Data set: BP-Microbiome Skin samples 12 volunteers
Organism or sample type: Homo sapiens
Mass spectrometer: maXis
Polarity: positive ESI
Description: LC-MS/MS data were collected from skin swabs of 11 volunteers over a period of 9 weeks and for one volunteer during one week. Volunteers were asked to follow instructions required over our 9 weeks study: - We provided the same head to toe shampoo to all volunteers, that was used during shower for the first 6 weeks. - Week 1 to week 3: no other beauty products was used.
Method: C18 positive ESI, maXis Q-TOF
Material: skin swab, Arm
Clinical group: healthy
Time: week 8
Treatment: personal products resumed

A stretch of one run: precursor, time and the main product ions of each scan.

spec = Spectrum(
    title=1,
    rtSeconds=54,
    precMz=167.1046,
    mass=np.array([85.981, 89.063, 102.970, 120.081, 121.082, 124.084, 126.950, 147.943, 148.968, 149.024]),
    intensity=np.array([8, 59, 57, 100, 46, 69, 50, 76, 85, 69])
)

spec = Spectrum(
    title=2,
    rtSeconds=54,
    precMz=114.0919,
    mass=np.array([113.098, 113.937, 114.089, 114.202, 114.585]),
    intensity=np.array([36, 42, 100, 8, 12])
)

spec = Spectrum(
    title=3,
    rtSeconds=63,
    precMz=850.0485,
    mass=np.array([236.956, 339.956, 434.882, 452.959, 459.106, 501.001, 523.951, 634.902, 655.980, 666.871, 744.763, 807.999, 809.009, 823.769]),
    intensity=np.array([25, 20, 22, 23, 21, 23, 25, 21, 20, 22, 22, 100, 28, 32])
)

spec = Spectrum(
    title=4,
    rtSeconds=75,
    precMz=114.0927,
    mass=np.array([87.421, 114.091]),
    intensity=np.array([50, 100])
)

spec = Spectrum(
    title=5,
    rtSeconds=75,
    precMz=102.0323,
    mass=np.array([79.017, 88.020, 91.027, 97.025, 99.026]),
    intensity=np.array([100, 50, 34, 44, 34])
)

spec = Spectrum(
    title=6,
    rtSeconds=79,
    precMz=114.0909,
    mass=np.array([113.854, 114.093]),
    intensity=np.array([25, 100])
)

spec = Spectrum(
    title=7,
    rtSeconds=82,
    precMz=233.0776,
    mass=np.array([192.077, 233.078]),
    intensity=np.array([63, 100])
)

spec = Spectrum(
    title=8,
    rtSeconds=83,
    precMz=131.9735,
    mass=np.array([90.955, 99.011, 111.020, 113.976, 114.106, 116.071, 131.971]),
    intensity=np.array([36, 71, 88, 100, 57, 72, 78])
)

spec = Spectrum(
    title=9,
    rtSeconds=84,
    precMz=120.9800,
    mass=np.array([90.525, 97.025, 99.529, 102.974, 111.531, 120.980]),
    intensity=np.array([100, 56, 60, 18, 53, 45])
)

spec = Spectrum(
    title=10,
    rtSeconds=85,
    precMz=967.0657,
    mass=np.array([277.910, 321.930, 324.929, 357.033, 474.927, 476.939, 508.898, 542.875, 574.013, 819.688, 836.984, 922.000, 923.014, 935.171]),
    intensity=np.array([16, 17, 17, 20, 18, 19, 16, 17, 18, 17, 15, 100, 25, 16])
)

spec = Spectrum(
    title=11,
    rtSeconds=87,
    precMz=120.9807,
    mass=np.array([88.019, 93.071, 97.029, 102.970, 111.044]),
    intensity=np.array([100, 68, 98, 67, 67])
)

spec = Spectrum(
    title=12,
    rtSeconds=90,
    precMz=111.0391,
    mass=np.array([77.999, 87.002, 87.015, 88.025, 99.012, 105.015, 109.017]),
    intensity=np.array([45, 42, 45, 45, 100, 42, 53])
)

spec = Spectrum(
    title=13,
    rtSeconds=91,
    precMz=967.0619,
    mass=np.array([250.914, 299.920, 470.700, 570.689, 666.389, 677.994, 678.979, 789.981, 914.628, 922.000, 923.019, 923.681, 924.037, 954.198]),
    intensity=np.array([11, 10, 13, 9, 16, 13, 17, 14, 9, 100, 29, 13, 9, 13])
)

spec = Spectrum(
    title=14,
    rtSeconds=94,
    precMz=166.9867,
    mass=np.array([84.961, 131.074, 133.086, 134.030, 151.101, 166.987]),
    intensity=np.array([48, 100, 51, 34, 58, 86])
)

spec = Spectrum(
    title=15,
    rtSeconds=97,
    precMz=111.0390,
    mass=np.array([79.015, 87.004, 88.027, 96.012, 98.957, 99.017]),
    intensity=np.array([59, 100, 56, 67, 29, 52])
)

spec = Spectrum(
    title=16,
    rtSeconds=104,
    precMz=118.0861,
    mass=np.array([116.969, 117.050, 117.968, 118.039, 118.054, 118.087]),
    intensity=np.array([24, 17, 19, 18, 15, 100])
)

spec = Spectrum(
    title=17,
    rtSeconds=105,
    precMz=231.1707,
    mass=np.array([84.961, 86.092, 95.088, 109.065, 120.984, 134.111, 148.961, 168.079, 173.114, 208.958, 213.047, 215.206, 218.105, 231.170]),
    intensity=np.array([50, 44, 47, 24, 46, 60, 45, 50, 39, 31, 44, 35, 32, 100])
)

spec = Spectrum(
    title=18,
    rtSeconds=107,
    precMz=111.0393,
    mass=np.array([88.023, 91.025, 96.027, 97.029, 98.906, 99.011, 100.032, 101.027, 105.022, 108.038]),
    intensity=np.array([100, 41, 63, 52, 14, 54, 52, 35, 37, 46])
)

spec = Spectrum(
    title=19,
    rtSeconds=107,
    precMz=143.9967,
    mass=np.array([85.062, 116.968, 127.036, 134.980]),
    intensity=np.array([74, 53, 94, 100])
)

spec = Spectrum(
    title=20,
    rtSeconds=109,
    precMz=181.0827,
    mass=np.array([97.968, 123.043, 131.974, 137.120, 141.071, 141.959, 144.000, 144.989, 156.139, 159.968, 160.071, 163.934, 165.057, 177.981]),
    intensity=np.array([71, 24, 17, 15, 21, 74, 40, 31, 30, 100, 17, 40, 43, 31])
)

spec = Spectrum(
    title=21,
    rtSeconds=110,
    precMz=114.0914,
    mass=np.array([81.017, 114.090]),
    intensity=np.array([32, 100])
)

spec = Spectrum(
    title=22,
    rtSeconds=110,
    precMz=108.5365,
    mass=np.array([87.006, 90.947, 100.036]),
    intensity=np.array([100, 58, 55])
)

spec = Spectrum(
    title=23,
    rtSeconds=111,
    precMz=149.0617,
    mass=np.array([113.969, 129.981, 149.062]),
    intensity=np.array([100, 82, 82])
)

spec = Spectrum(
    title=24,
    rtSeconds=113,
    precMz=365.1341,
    mass=np.array([149.021, 156.080, 175.133, 177.094, 222.131, 238.004, 243.113, 256.118, 283.158, 299.862, 311.063, 316.981, 320.865, 365.132]),
    intensity=np.array([45, 35, 58, 16, 43, 38, 42, 54, 33, 43, 29, 42, 29, 100])
)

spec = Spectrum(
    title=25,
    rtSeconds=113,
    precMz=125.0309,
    mass=np.array([85.517, 89.937, 97.540, 122.042]),
    intensity=np.array([53, 100, 5, 47])
)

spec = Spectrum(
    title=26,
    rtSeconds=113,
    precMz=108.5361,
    mass=np.array([87.004, 98.513, 99.534, 104.739]),
    intensity=np.array([32, 100, 19, 20])
)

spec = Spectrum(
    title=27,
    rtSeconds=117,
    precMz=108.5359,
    mass=np.array([85.082, 90.943, 98.511]),
    intensity=np.array([3, 20, 100])
)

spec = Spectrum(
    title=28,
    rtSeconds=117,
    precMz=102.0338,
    mass=np.array([79.017, 88.023, 89.020, 97.030]),
    intensity=np.array([69, 78, 77, 100])
)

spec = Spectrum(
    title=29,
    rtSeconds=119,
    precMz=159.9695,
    mass=np.array([89.941, 90.949, 97.967, 99.078, 123.896, 131.972, 141.958, 143.080, 143.995, 148.057, 159.966]),
    intensity=np.array([68, 33, 42, 100, 14, 49, 59, 49, 50, 70, 31])
)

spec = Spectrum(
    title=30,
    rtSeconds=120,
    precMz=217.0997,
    mass=np.array([80.946, 94.867, 105.957, 123.076, 144.082, 155.108, 180.098, 183.101, 183.131, 184.117, 188.122, 199.101, 217.101]),
    intensity=np.array([44, 5, 38, 28, 63, 45, 37, 100, 52, 44, 42, 40, 100])
)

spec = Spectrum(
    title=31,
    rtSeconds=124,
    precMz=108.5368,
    mass=np.array([96.008, 97.515, 98.512, 98.920, 100.034]),
    intensity=np.array([39, 41, 100, 8, 23])
)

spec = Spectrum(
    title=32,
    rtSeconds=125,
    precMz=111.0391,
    mass=np.array([87.003, 88.023, 89.001, 90.005, 91.027, 97.028, 99.015, 99.986, 100.032, 102.036, 105.018, 108.019, 109.021, 109.040]),
    intensity=np.array([40, 32, 38, 6, 32, 30, 29, 9, 100, 38, 25, 30, 30, 35])
)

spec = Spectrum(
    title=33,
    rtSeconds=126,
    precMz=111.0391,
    mass=np.array([77.999, 79.015, 87.002, 88.026, 97.029, 97.089, 99.012, 99.127, 108.015, 108.063, 109.057]),
    intensity=np.array([37, 8, 48, 53, 100, 12, 90, 21, 39, 8, 11])
)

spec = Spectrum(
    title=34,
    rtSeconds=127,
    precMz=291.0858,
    mass=np.array([86.096, 115.101, 119.047, 123.048, 139.039, 146.169, 160.064, 221.051, 239.134, 250.941, 262.037, 264.114, 275.292, 291.085]),
    intensity=np.array([42, 49, 61, 100, 81, 40, 54, 42, 51, 60, 50, 49, 65, 66])
)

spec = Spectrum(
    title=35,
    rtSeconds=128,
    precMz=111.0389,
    mass=np.array([87.006, 88.021, 99.014]),
    intensity=np.array([32, 25, 100])
)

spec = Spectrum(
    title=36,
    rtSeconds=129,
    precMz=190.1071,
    mass=np.array([115.039, 118.090, 119.092, 125.982, 134.065, 135.116, 144.000, 144.102, 145.103, 166.157, 167.104, 171.103, 172.095, 190.105]),
    intensity=np.array([14, 17, 19, 18, 14, 23, 15, 100, 23, 22, 16, 18, 54, 61])
)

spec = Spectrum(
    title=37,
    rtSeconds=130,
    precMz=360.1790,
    mass=np.array([105.034, 163.076, 164.079, 193.048, 208.094, 210.089, 216.145, 250.084, 313.001, 315.083, 332.125, 341.082, 341.183, 348.020]),
    intensity=np.array([27, 100, 25, 22, 20, 32, 19, 23, 23, 24, 19, 20, 20, 23])
)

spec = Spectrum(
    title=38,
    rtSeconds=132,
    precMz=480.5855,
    mass=np.array([129.101, 185.955, 243.026, 258.113, 275.011, 279.124, 281.105, 299.160, 332.125, 380.047, 474.912, 475.226, 478.060, 480.580]),
    intensity=np.array([63, 65, 63, 58, 62, 67, 79, 69, 68, 79, 100, 82, 65, 59])
)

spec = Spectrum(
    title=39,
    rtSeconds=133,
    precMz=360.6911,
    mass=np.array([105.030, 132.102, 163.075, 167.073, 176.095, 181.050, 182.123, 183.101, 187.118, 208.883, 227.133, 267.167, 339.172, 352.163]),
    intensity=np.array([40, 32, 100, 26, 31, 26, 29, 37, 28, 29, 26, 43, 47, 27])
)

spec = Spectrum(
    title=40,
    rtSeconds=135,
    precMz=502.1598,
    mass=np.array([104.056, 137.059, 137.086, 191.021, 203.058, 207.012, 246.135, 255.130, 285.165, 317.080, 343.131, 440.059, 488.136, 502.157]),
    intensity=np.array([37, 100, 29, 37, 34, 34, 40, 28, 30, 25, 30, 38, 26, 72])
)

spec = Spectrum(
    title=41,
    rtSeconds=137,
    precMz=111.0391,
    mass=np.array([97.027, 99.021, 102.930]),
    intensity=np.array([100, 37, 44])
)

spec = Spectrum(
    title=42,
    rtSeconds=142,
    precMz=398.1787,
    mass=np.array([140.067, 167.073, 169.075, 204.079, 207.083, 207.109, 217.143, 227.092, 255.022, 345.136, 345.192, 363.148, 376.231, 380.159]),
    intensity=np.array([33, 100, 40, 34, 31, 28, 28, 40, 38, 28, 29, 59, 29, 32])
)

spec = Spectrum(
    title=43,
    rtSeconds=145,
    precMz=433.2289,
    mass=np.array([129.103, 130.051, 185.059, 187.134, 207.100, 231.166, 232.167, 257.139, 284.124, 285.122, 287.058, 373.268, 416.231, 433.228]),
    intensity=np.array([27, 27, 53, 27, 27, 59, 27, 54, 100, 47, 26, 29, 38, 52])
)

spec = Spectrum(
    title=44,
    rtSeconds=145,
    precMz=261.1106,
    mass=np.array([100.044, 110.066, 115.092, 146.042, 179.099, 206.126, 224.168, 226.152, 227.131, 242.147, 243.026, 243.138, 245.101, 261.113]),
    intensity=np.array([30, 42, 38, 39, 43, 36, 52, 31, 44, 35, 41, 30, 28, 100])
)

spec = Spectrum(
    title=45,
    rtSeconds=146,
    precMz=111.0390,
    mass=np.array([87.003, 88.026, 97.027, 99.011, 99.026, 100.034, 108.976]),
    intensity=np.array([56, 97, 54, 100, 51, 41, 42])
)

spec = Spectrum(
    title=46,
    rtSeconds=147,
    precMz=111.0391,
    mass=np.array([77.999, 87.004, 88.024, 89.941, 91.027, 96.008, 97.029, 98.947, 99.014, 99.865, 100.030, 108.019, 108.955, 109.036]),
    intensity=np.array([30, 32, 34, 8, 28, 31, 100, 20, 35, 9, 25, 19, 18, 30])
)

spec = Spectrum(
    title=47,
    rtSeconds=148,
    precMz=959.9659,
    mass=np.array([158.959, 240.079, 325.095, 325.274, 328.977, 409.187, 445.157, 494.176, 496.145, 703.887, 759.308, 761.874, 911.451, 959.970]),
    intensity=np.array([32, 37, 46, 37, 35, 49, 52, 44, 44, 32, 32, 32, 38, 100])
)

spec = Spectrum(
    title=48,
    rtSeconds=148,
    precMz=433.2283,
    mass=np.array([130.898, 133.047, 173.085, 185.054, 204.008, 209.133, 211.119, 252.138, 284.125, 288.144, 303.092, 373.141, 410.099, 431.176]),
    intensity=np.array([45, 47, 44, 100, 65, 50, 37, 35, 38, 48, 41, 50, 45, 39])
)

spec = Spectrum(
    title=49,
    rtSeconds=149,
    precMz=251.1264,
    mass=np.array([75.955, 120.081, 135.922, 177.012, 182.113, 187.006, 197.116, 214.914, 215.141, 217.117, 217.961, 231.154, 231.940, 251.128]),
    intensity=np.array([3, 37, 3, 3, 23, 37, 22, 19, 23, 31, 8, 25, 19, 100])
)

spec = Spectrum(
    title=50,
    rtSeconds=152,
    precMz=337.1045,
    mass=np.array([164.116, 203.078, 241.140, 266.202, 272.003, 276.157, 279.127, 290.985, 317.197, 320.295, 334.997, 335.179, 335.230, 337.108]),
    intensity=np.array([24, 37, 18, 22, 25, 25, 26, 14, 17, 13, 14, 26, 15, 100])
)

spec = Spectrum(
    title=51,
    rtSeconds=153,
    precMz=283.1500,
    mass=np.array([122.086, 158.133, 171.145, 213.189, 221.217, 225.235, 236.205, 239.054, 243.058, 261.234, 265.136, 267.192, 281.141, 283.151]),
    intensity=np.array([45, 43, 40, 52, 36, 46, 41, 43, 38, 47, 36, 47, 68, 100])
)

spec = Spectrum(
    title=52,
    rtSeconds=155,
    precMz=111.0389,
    mass=np.array([74.986, 78.001, 79.096, 96.013]),
    intensity=np.array([86, 100, 22, 94])
)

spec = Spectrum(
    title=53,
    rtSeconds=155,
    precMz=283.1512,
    mass=np.array([105.071, 110.975, 147.103, 163.111, 187.170, 209.122, 219.117, 232.080, 236.082, 245.235, 248.134, 256.265, 260.093, 283.154]),
    intensity=np.array([24, 39, 39, 28, 26, 37, 26, 31, 45, 26, 30, 25, 27, 100])
)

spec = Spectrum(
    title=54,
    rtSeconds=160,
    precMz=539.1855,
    mass=np.array([121.064, 151.006, 172.134, 175.040, 181.052, 193.086, 230.121, 253.139, 295.116, 386.194, 404.482, 470.933, 499.360, 539.186]),
    intensity=np.array([23, 23, 22, 27, 43, 28, 23, 23, 28, 32, 26, 28, 23, 100])
)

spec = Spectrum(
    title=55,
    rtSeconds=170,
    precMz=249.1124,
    mass=np.array([111.115, 123.050, 159.074, 160.081, 167.101, 187.071, 192.080, 204.079, 213.105, 220.106, 221.072, 221.119, 231.105, 247.106]),
    intensity=np.array([78, 89, 92, 80, 100, 66, 98, 88, 72, 97, 73, 77, 91, 78])
)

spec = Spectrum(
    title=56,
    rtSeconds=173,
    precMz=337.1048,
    mass=np.array([109.069, 120.082, 133.084, 157.935, 197.116, 203.066, 232.055, 295.143, 299.187, 301.178, 316.093, 317.198, 329.680, 337.103]),
    intensity=np.array([40, 41, 52, 60, 53, 48, 43, 39, 39, 45, 57, 45, 52, 100])
)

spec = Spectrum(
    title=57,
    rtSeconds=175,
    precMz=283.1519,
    mass=np.array([123.043, 137.102, 151.098, 177.067, 181.055, 214.946, 223.089, 225.104, 233.095, 242.107, 265.141, 267.068, 281.141, 283.151]),
    intensity=np.array([76, 73, 54, 65, 100, 69, 74, 46, 89, 64, 65, 69, 88, 76])
)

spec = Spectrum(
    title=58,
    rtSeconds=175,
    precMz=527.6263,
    mass=np.array([129.103, 151.050, 181.048, 199.061, 224.094, 227.172, 235.118, 324.145, 337.140, 337.206, 473.226, 495.206, 522.632, 527.622]),
    intensity=np.array([38, 39, 100, 31, 34, 28, 34, 34, 36, 35, 31, 29, 32, 45])
)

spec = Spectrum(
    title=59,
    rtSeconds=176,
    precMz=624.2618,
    mass=np.array([154.089, 169.050, 197.088, 255.069, 281.041, 286.139, 305.190, 325.080, 339.033, 409.181, 515.205, 585.266, 599.724, 622.029]),
    intensity=np.array([32, 28, 100, 27, 30, 29, 32, 30, 32, 32, 30, 31, 34, 41])
)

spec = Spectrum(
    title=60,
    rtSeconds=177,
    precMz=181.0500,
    mass=np.array([84.958, 106.949, 109.061, 125.058, 135.075, 136.075, 150.064, 159.968, 162.006, 163.010, 163.078, 164.106, 168.038, 181.047]),
    intensity=np.array([50, 50, 42, 46, 36, 40, 39, 39, 47, 46, 35, 39, 42, 100])
)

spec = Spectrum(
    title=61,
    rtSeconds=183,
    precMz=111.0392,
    mass=np.array([87.002, 88.021, 99.013, 108.019, 109.021]),
    intensity=np.array([88, 57, 100, 73, 43])
)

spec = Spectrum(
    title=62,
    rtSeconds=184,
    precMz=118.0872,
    mass=np.array([75.721, 118.087]),
    intensity=np.array([15, 100])
)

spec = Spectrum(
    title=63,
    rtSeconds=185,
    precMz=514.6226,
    mass=np.array([109.067, 177.053, 181.049, 182.051, 199.054, 213.090, 241.099, 247.133, 267.151, 268.159, 344.107, 381.086, 451.167, 481.186]),
    intensity=np.array([41, 72, 100, 56, 70, 44, 43, 51, 58, 40, 50, 41, 53, 55])
)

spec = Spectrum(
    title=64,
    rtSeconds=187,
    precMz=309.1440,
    mass=np.array([95.084, 99.078, 109.100, 111.078, 116.116, 121.102, 125.096, 150.083, 217.090, 220.068, 234.981, 243.150, 264.241, 307.136]),
    intensity=np.array([58, 53, 53, 51, 49, 54, 54, 53, 52, 100, 52, 55, 60, 62])
)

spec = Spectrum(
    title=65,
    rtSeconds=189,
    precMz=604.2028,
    mass=np.array([153.003, 197.085, 203.058, 301.105, 319.129, 341.156, 441.150, 460.986, 466.869, 498.929, 527.172, 537.119, 539.674, 604.201]),
    intensity=np.array([29, 28, 30, 28, 31, 43, 56, 37, 33, 28, 30, 36, 30, 100])
)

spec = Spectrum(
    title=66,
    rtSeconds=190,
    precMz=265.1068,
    mass=np.array([111.044, 133.081, 163.111, 167.034, 173.057, 180.979, 189.116, 205.082, 205.122, 207.143, 209.117, 218.093, 231.138, 259.037]),
    intensity=np.array([41, 48, 40, 43, 88, 60, 46, 100, 54, 65, 54, 60, 70, 40])
)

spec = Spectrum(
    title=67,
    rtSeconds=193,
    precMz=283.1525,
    mass=np.array([99.042, 110.956, 121.102, 169.049, 181.025, 205.013, 225.015, 248.107, 259.072, 261.041, 265.071, 265.100, 265.213, 279.048]),
    intensity=np.array([22, 20, 19, 22, 19, 18, 19, 18, 25, 100, 20, 19, 18, 18])
)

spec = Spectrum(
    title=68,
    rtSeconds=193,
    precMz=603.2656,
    mass=np.array([167.069, 189.067, 205.085, 227.063, 245.069, 246.073, 263.079, 267.114, 402.126, 404.182, 415.165, 416.168, 417.167, 433.178]),
    intensity=np.array([37, 18, 18, 55, 31, 34, 25, 19, 21, 18, 100, 24, 23, 21])
)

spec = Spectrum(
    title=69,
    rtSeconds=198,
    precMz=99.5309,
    mass=np.array([79.908, 88.021, 97.029, 98.022]),
    intensity=np.array([62, 97, 13, 100])
)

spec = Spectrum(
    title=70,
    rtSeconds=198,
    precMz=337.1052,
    mass=np.array([121.148, 163.111, 193.156, 227.130, 246.148, 283.150, 296.186, 301.159, 301.202, 302.200, 319.218, 321.146, 335.178, 337.107]),
    intensity=np.array([27, 25, 29, 26, 26, 43, 26, 47, 25, 28, 26, 25, 29, 100])
)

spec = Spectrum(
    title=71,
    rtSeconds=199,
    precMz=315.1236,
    mass=np.array([95.094, 107.050, 108.055, 133.067, 133.082, 149.062, 177.112, 191.106, 192.119, 216.058, 255.069, 273.079, 279.140, 281.177]),
    intensity=np.array([21, 100, 15, 22, 20, 28, 15, 23, 18, 15, 15, 15, 17, 17])
)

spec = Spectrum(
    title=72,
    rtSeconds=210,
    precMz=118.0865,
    mass=np.array([96.009, 100.076, 118.088]),
    intensity=np.array([17, 12, 100])
)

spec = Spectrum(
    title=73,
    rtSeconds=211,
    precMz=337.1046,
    mass=np.array([81.069, 131.073, 133.086, 135.119, 177.093, 183.115, 272.095, 282.853, 311.052, 320.082, 320.790, 335.120, 335.192, 337.100]),
    intensity=np.array([31, 37, 25, 37, 38, 29, 36, 39, 28, 24, 38, 41, 74, 100])
)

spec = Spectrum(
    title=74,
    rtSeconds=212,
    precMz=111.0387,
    mass=np.array([74.974, 79.019, 87.008, 97.026, 111.038]),
    intensity=np.array([38, 64, 46, 100, 62])
)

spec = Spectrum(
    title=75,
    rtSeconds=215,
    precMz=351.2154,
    mass=np.array([120.082, 140.067, 153.101, 179.075, 182.792, 184.916, 190.994, 201.125, 217.155, 249.120, 279.932, 293.175, 331.217, 351.212]),
    intensity=np.array([35, 43, 41, 31, 33, 34, 42, 31, 33, 59, 54, 53, 35, 100])
)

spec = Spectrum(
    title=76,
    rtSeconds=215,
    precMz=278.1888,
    mass=np.array([91.051, 149.024, 150.954, 201.113, 205.102, 216.105, 225.148, 233.133, 237.110, 243.104, 243.141, 251.072, 261.137, 263.146]),
    intensity=np.array([74, 48, 86, 100, 77, 68, 65, 67, 83, 96, 52, 72, 64, 65])
)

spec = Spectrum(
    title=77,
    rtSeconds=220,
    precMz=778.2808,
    mass=np.array([140.043, 181.051, 183.058, 211.078, 231.099, 265.100, 305.117, 325.087, 343.111, 344.101, 345.181, 351.119, 389.177, 552.809]),
    intensity=np.array([49, 74, 39, 38, 38, 44, 38, 37, 100, 48, 35, 40, 33, 38])
)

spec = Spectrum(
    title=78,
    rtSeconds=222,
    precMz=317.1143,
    mass=np.array([107.048, 146.018, 149.060, 158.995, 164.100, 176.029, 182.990, 188.960, 193.126, 201.010, 231.066, 235.133, 246.123, 309.155]),
    intensity=np.array([43, 41, 100, 53, 41, 38, 35, 36, 46, 48, 37, 48, 39, 40])
)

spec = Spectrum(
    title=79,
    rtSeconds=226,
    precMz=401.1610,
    mass=np.array([75.936, 143.109, 167.068, 205.071, 257.172, 258.893, 263.068, 289.059, 291.094, 296.112, 306.059, 322.080, 331.112, 383.149]),
    intensity=np.array([100, 70, 97, 75, 67, 71, 89, 70, 88, 72, 65, 71, 69, 71])
)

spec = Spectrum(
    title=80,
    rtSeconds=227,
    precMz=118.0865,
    mass=np.array([112.986, 118.086]),
    intensity=np.array([2, 100])
)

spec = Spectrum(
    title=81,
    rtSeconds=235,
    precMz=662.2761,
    mass=np.array([180.074, 181.052, 191.072, 196.952, 209.056, 209.078, 210.086, 258.046, 287.092, 300.075, 367.160, 399.142, 417.142, 597.870]),
    intensity=np.array([40, 100, 70, 35, 43, 70, 35, 36, 40, 44, 35, 41, 52, 40])
)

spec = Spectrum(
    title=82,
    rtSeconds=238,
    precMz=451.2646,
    mass=np.array([139.050, 140.070, 151.042, 194.088, 200.114, 327.072, 335.196, 338.068, 373.214, 390.252, 417.239, 449.167, 449.302, 451.269]),
    intensity=np.array([47, 68, 40, 65, 56, 44, 59, 42, 41, 40, 100, 50, 64, 41])
)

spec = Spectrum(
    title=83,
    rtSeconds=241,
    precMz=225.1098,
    mass=np.array([145.104, 149.058, 172.218, 206.977, 221.007, 225.113]),
    intensity=np.array([37, 56, 9, 31, 65, 100])
)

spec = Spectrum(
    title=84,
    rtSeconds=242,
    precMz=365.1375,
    mass=np.array([113.058, 162.138, 167.067, 169.088, 193.084, 227.062, 231.063, 292.071, 326.024, 326.095, 331.193, 347.327, 363.216, 365.134]),
    intensity=np.array([41, 43, 40, 48, 48, 42, 50, 43, 32, 43, 52, 69, 46, 100])
)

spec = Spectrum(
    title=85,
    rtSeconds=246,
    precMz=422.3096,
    mass=np.array([109.105, 110.010, 121.102, 139.113, 143.997, 149.135, 174.114, 245.141, 247.152, 269.180, 277.238, 295.229, 317.168, 397.080]),
    intensity=np.array([49, 50, 51, 50, 48, 58, 51, 85, 82, 100, 50, 55, 50, 48])
)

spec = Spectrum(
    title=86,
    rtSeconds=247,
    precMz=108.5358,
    mass=np.array([97.515, 98.511]),
    intensity=np.array([100, 46])
)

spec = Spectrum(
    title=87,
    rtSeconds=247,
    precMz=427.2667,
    mass=np.array([83.050, 175.115, 183.107, 260.935, 265.042, 272.098, 324.135, 339.213, 366.101, 383.846, 411.227, 411.295, 413.237, 427.261]),
    intensity=np.array([27, 19, 21, 18, 28, 19, 20, 20, 24, 18, 27, 18, 18, 100])
)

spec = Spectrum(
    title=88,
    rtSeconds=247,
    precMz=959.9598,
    mass=np.array([131.041, 165.000, 167.067, 193.087, 207.074, 223.065, 295.246, 357.138, 487.179, 764.586, 816.272, 824.973, 883.302, 925.264]),
    intensity=np.array([54, 51, 100, 61, 47, 60, 46, 54, 50, 49, 48, 49, 53, 47])
)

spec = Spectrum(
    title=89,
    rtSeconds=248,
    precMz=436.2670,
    mass=np.array([113.096, 125.100, 136.079, 139.073, 140.067, 155.080, 165.054, 201.164, 223.128, 255.142, 261.105, 318.930, 400.100, 404.226]),
    intensity=np.array([50, 46, 62, 52, 100, 74, 99, 50, 46, 52, 52, 63, 47, 46])
)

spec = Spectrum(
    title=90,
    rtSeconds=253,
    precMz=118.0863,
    mass=np.array([116.968, 117.054, 118.041, 118.087]),
    intensity=np.array([27, 26, 29, 100])
)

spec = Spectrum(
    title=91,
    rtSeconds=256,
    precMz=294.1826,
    mass=np.array([97.103, 146.104, 151.114, 152.119, 159.114, 161.134, 189.111, 192.095, 206.109, 233.131, 234.144, 257.207, 277.221, 294.182]),
    intensity=np.array([50, 35, 42, 34, 35, 35, 44, 37, 41, 100, 42, 39, 54, 69])
)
